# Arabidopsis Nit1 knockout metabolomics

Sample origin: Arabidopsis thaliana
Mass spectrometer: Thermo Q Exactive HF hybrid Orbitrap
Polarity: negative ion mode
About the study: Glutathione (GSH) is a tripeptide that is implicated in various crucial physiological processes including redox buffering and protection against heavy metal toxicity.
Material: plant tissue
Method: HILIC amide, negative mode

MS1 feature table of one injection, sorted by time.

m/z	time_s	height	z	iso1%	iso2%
336.859	1	9.7e5	-	-	-
126.880	1	2.7e5	-	-	-
170.870	2	3.6e5	-	-	-
119.946	5	3.0e5	-	-	-
160.841	5	2.2e6	-	-	-
91.002	7	1.6e6	-	-	-
102.948	8	5.0e5	-	-	-
119.946	9	3.5e5	-	-	-
146.965	9	8.7e5	-	-	-
119.946	9	4.5e5	-	-	-
119.946	13	4.8e5	-	-	-
91.002	14	1.5e6	-	-	-
100.932	14	8.8e5	-	-	-
146.965	14	9.3e5	-	-	-
144.922	15	3.1e5	-	-	-
132.867	15	5.7e5	-	-	-
115.920	15	3.1e5	-	-	-
119.946	17	6.0e5	-	-	-
146.965	18	1.2e6	-	-	-
128.958	18	2.7e5	-	-	-
101.023	18	2.5e5	-	-	-
132.867	20	5.2e5	-	-	-
146.965	20	1.1e6	-	-	-
119.946	20	5.9e5	-	-	-
144.922	20	3.7e5	-	-	-
146.938	22	6.0e5	-	-	-
146.965	23	1.1e6	-	-	-
132.867	23	5.1e5	-	-	-
116.927	23	4.8e5	-	-	-
128.958	24	2.5e5	-	-	-
91.002	26	1.5e6	-	-	-
100.932	26	1.8e6	-	-	-
116.927	26	6.4e5	-	-	-
132.867	27	4.4e5	-	-	-
146.965	28	1.1e6	-	-	-
257.819	28	1.1e6	-	-	-
116.927	28	8.0e5	-	-	-
146.938	28	5.1e5	-	-	-
259.816	28	3.7e5	-	-	-
119.946	29	6.0e5	-	-	-
91.002	31	1.5e6	-	-	-
146.965	31	1.1e6	-	-	-
115.920	31	8.2e5	-	-	-
255.822	32	1.1e6	-	-	-
119.946	32	6.0e5	-	-	-
146.938	32	5.0e5	-	-	-
116.927	32	9.5e5	-	-	-
132.867	33	3.9e5	-	-	-
100.932	34	2.6e6	-	-	-
101.933	34	3.0e5	-	-	-
160.841	35	8.8e5	-	-	-
146.938	35	4.5e5	-	-	-
144.922	37	8.4e5	-	-	-
115.920	37	8.4e5	-	-	-
101.933	37	3.1e5	1	7	-
146.965	37	1.1e6	-	-	-
132.867	37	4.0e5	-	-	-
116.927	38	9.2e5	-	-	-
146.965	39	1.2e6	-	-	-
116.927	39	8.8e5	-	-	-
116.927	41	8.3e5	-	-	-
146.965	42	1.2e6	-	-	-
132.867	43	4.1e5	-	-	-
160.841	43	8.9e5	-	-	-
119.946	43	6.4e5	-	-	-
165.020	44	5.8e5	-	-	-
237.016	44	3.5e5	1	11	-
118.003	44	5.4e5	1	15	-
141.020	45	1.9e6	1	7	-
161.010	45	1.3e6	1	7	-
116.927	45	8.7e5	-	-	-
239.032	45	4.1e5	-	-	-
150.996	45	3.6e5	-	-	-
135.920	45	2.5e5	-	-	-
90.008	45	1.5e6	-	-	-
133.013	45	2.5e5	-	-	-
109.998	46	9.8e5	-	-	-
116.024	46	6.8e5	1	7	-
91.012	46	2.6e5	-	-	-
108.985	47	8.4e5	-	-	-
144.019	47	4.2e5	1	6	-
87.002	47	5.6e5	-	-	-
100.945	47	5.3e5	-	-	-
305.943	47	4.5e5	-	-	-
117.020	47	3.4e5	-	-	-
121.003	47	2.7e5	-	-	-
98.948	48	1.6e6	-	-	-
162.939	48	3.4e5	-	-	-
148.952	48	2.6e5	-	-	-
160.841	48	8.4e5	-	-	-
489.278	48	4.3e5	1	38	-
132.019	49	2.0e6	1	7	-
112.998	49	2.9e5	-	-	-
83.990	49	4.0e5	-	-	-
112.998	50	5.9e5	-	-	-
119.946	50	5.9e5	-	-	-
111.985	50	3.5e5	-	-	-
91.002	50	1.3e6	-	-	-
195.920	51	4.3e5	-	-	-
168.019	51	3.5e5	-	-	-
128.958	51	2.8e5	-	-	-
98.955	51	4.8e5	-	-	-
165.040	53	5.6e5	1	4	-
313.079	53	4.0e5	-	-	-
119.946	53	5.1e5	-	-	-
93.008	54	4.1e6	1	6	-
239.060	54	6.1e5	-	-	-
146.965	54	9.2e5	-	-	-
275.950	54	3.0e5	-	-	-
65.013	55	3.2e5	-	-	-
109.998	55	2.9e5	-	-	-
233.154	55	9.1e5	1	14	-
458.103	56	6.6e5	1	26	-
116.024	56	1.3e6	1	6	-
118.040	56	1.2e6	1	6	-
142.040	56	5.2e5	1	8	-
156.056	56	2.7e5	-	-	-
147.030	56	2.6e5	-	-	-
130.040	57	2.2e6	1	7	-
140.024	57	4.2e5	-	-	-
101.933	57	3.1e5	-	-	-
100.932	57	2.5e6	-	-	-
164.046	57	1.9e6	1	8	-
239.060	57	1.3e6	-	-	-
239.129	57	9.8e5	1	13	-
132.867	57	5.8e5	-	-	-
223.028	57	3.3e5	-	-	-
128.958	57	2.8e5	-	-	-
121.040	58	2.6e6	1	6	-
107.024	58	1.5e6	1	5	-
183.102	58	5.6e5	1	10	-
128.958	59	2.9e5	-	-	-
393.278	59	2.5e5	-	-	-
187.051	59	2.3e6	1	10	-
66.008	59	2.0e6	-	-	-
126.904	59	1.4e6	-	-	-
169.040	59	8.3e5	1	10	-
132.056	59	3.9e5	-	-	-
185.017	60	8.1e5	-	-	-
321.211	60	7.6e5	-	-	-
120.056	60	6.0e5	-	-	-
130.040	60	5.5e5	-	-	-
118.040	60	4.8e5	-	-	-
88.969	60	4.1e5	-	-	-
152.028	60	1.3e6	1	6	-
239.092	60	9.3e5	1	12	-
267.124	60	7.2e5	1	14	-
116.024	60	6.5e5	-	-	-
211.097	60	6.3e5	-	-	-
307.195	60	3.1e5	-	-	-
109.039	60	3.0e5	-	-	-
134.035	61	9.9e5	1	8	-
162.041	61	7.4e5	-	-	-
148.051	61	4.7e5	-	-	-
197.807	61	1.8e6	1	3	48
195.810	61	1.4e6	1	3	-
151.112	61	7.3e5	-	-	-
195.102	61	6.8e5	1	12	-
181.050	61	5.2e5	1	7	-
337.206	61	4.2e5	-	-	-
210.008	61	2.8e6	1	5	12
109.040	61	1.9e6	1	7	-
138.019	61	8.3e5	-	-	-
268.943	61	2.9e5	-	-	-
120.019	61	2.7e5	-	-	-
98.023	61	2.7e5	1	15	-
279.164	61	2.7e5	-	-	-
273.004	61	2.6e5	-	-	-
122.035	62	2.2e6	1	6	-
95.024	62	2.0e6	-	-	-
106.040	62	1.4e6	1	6	-
272.006	62	1.2e6	-	-	-
309.174	62	1.1e6	-	-	-
98.023	62	8.7e5	1	5	-
218.817	62	2.6e5	-	-	-
91.002	63	1.7e6	-	-	-
84.985	63	1.0e6	-	-	-
92.024	63	7.2e5	1	5	-
341.104	63	4.2e5	1	21	-
160.920	63	3.8e5	-	-	-
229.861	64	4.0e6	1	2	11
199.881	64	3.2e6	-	-	-
61.987	64	2.1e6	-	-	-
138.940	64	9.1e5	-	-	-
158.900	64	5.3e5	-	-	-
285.841	64	3.8e5	-	-	-
200.880	64	3.6e5	1	4	-
154.914	64	3.5e5	-	-	-
227.865	64	2.7e5	-	-	-
201.876	64	2.5e5	-	-	-
178.880	64	2.4e6	1	3	42
162.981	64	4.8e5	-	-	-
118.991	64	4.3e5	-	-	-
142.952	64	4.0e5	-	-	-
293.176	64	2.8e5	-	-	-
264.830	65	1.3e6	-	-	-
206.854	65	8.5e5	-	-	-
266.827	65	5.5e5	-	-	-
150.001	65	4.5e5	-	-	-
353.200	65	4.0e5	-	-	-
